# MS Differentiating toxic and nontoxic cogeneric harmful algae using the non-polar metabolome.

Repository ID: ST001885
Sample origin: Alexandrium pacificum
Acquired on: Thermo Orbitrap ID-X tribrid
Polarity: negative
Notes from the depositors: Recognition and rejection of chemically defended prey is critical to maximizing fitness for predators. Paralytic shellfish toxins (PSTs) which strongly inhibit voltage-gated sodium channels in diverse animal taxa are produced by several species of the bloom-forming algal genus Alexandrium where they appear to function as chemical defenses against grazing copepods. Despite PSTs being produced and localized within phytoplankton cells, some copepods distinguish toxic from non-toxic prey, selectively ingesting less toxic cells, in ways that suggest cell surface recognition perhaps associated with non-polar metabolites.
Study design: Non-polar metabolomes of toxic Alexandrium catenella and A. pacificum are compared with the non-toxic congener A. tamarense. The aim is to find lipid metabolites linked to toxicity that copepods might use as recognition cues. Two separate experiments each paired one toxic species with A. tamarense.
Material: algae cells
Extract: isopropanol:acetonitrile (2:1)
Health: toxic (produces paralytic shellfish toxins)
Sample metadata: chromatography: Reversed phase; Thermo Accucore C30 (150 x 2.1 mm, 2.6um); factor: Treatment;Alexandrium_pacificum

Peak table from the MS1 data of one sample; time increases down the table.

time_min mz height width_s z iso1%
0.05 336.859 3.4e5 5 - -
0.05 326.830 1.9e5 4 1 7
0.11 217.866 1.2e5 9 - -
0.12 215.869 1.8e5 10 - -
0.16 207.837 1.8e5 11 - -
0.16 205.840 1.8e5 10 - -
0.16 197.808 1.1e5 13 - -
0.26 172.830 1.1e5 37 1 12
0.31 168.836 1.4e5 38 - -
0.64 173.926 1.4e5 33 - -
0.66 158.975 1.5e5 34 - -
0.66 212.911 1.1e5 13 - -
0.68 257.820 6.9e5 2 - -
0.68 209.834 3.1e5 2 - -
0.68 299.866 2.4e5 3 - -
0.68 163.897 2.3e5 3 - -
0.68 219.846 2.2e5 2 - -
0.68 215.869 1.4e5 2 - -
0.69 165.837 4.7e5 2 - -
0.69 158.847 3.3e5 2 - -
0.69 157.863 2.9e5 3 - -
0.69 170.833 2.5e5 38 - -
0.69 154.869 1.9e5 3 - -
0.69 166.833 1.8e5 2 - -
0.69 167.834 1.6e5 2 - -
0.70 330.917 3.9e5 2 - -
0.71 345.130 4.9e5 11 - -
0.71 243.099 3.5e5 11 - -
0.71 159.982 2.5e5 12 - -
0.72 226.966 5.5e5 9 1 16
0.72 157.908 3.6e5 7 - -
0.72 273.963 3.0e5 11 - -
0.72 454.927 2.6e5 8 1 38
0.72 215.033 1.5e5 6 - -
0.72 939.642 1.5e5 6 1 57
0.72 504.855 1.4e5 4 - -
0.72 163.002 1.4e5 6 - -
0.72 334.912 1.3e5 4 - -
0.73 266.925 7.5e5 6 - -
0.73 348.821 2.7e5 5 - -
0.73 222.969 2.3e5 6 - -
0.73 460.805 2.0e5 4 1 37
0.73 326.920 2.0e5 5 - -
0.73 302.828 1.6e5 5 - -
0.73 476.826 1.6e5 5 - -
0.73 152.973 1.4e5 5 - -
0.73 466.797 1.4e5 3 - -
0.73 349.822 1.3e5 4 - -
0.73 341.947 1.2e5 6 - -
0.73 305.903 1.2e5 5 - -
0.73 184.868 1.2e5 5 - -
0.73 550.848 1.2e5 5 - -
0.73 150.947 1.2e5 5 - -
0.73 568.907 1.1e5 5 - -
0.73 474.036 1.1e5 6 - -
0.73 390.934 1.1e5 6 - -
0.74 320.889 6.7e5 3 1 29
0.74 248.865 5.6e5 4 1 18
0.74 483.861 5.3e5 4 - -
0.74 312.857 4.7e5 6 1 29
0.74 586.810 3.6e5 4 - -
0.74 436.867 3.3e5 4 1 38
0.74 434.869 3.0e5 5 - -
0.74 359.850 2.6e5 6 - -
0.74 238.835 2.4e5 5 - -
0.74 226.809 2.1e5 4 - -
0.74 280.921 1.9e5 4 - -
0.74 222.815 1.7e5 4 - -
0.74 290.817 1.3e5 4 - -
0.74 380.844 1.3e5 4 - -
0.74 294.953 1.3e5 6 - -
0.74 258.062 1.2e5 6 - -
0.74 316.891 1.2e5 4 - -
0.74 214.937 1.2e5 5 - -
0.74 599.838 1.1e5 3 - -
0.74 390.873 1.1e5 4 - -
0.74 452.773 1.1e5 4 - -
0.75 472.831 8.0e5 5 1 40
0.75 713.474 6.3e5 11 1 43
0.75 279.921 5.5e5 6 - -
0.75 470.834 5.0e5 5 1 48
0.75 356.852 4.4e5 6 - -
0.75 257.897 4.4e5 5 - -
0.75 360.847 3.9e5 4 1 25
0.75 462.802 3.8e5 4 1 41
0.75 281.918 3.4e5 6 - -
0.75 275.958 2.6e5 8 1 27
0.75 596.839 2.6e5 5 1 57
0.75 587.811 2.2e5 4 - -
0.75 584.813 2.1e5 5 - -
0.75 346.824 2.1e5 4 - -
0.75 424.840 2.0e5 3 - -
0.75 269.892 1.9e5 5 - -
0.75 426.838 1.9e5 4 - -
0.75 576.781 1.9e5 4 1 60
0.75 324.883 1.7e5 6 - -
0.75 585.814 1.6e5 4 - -
0.75 398.905 1.6e5 6 - -
0.75 388.876 1.6e5 5 - -
0.75 298.849 1.5e5 6 - -
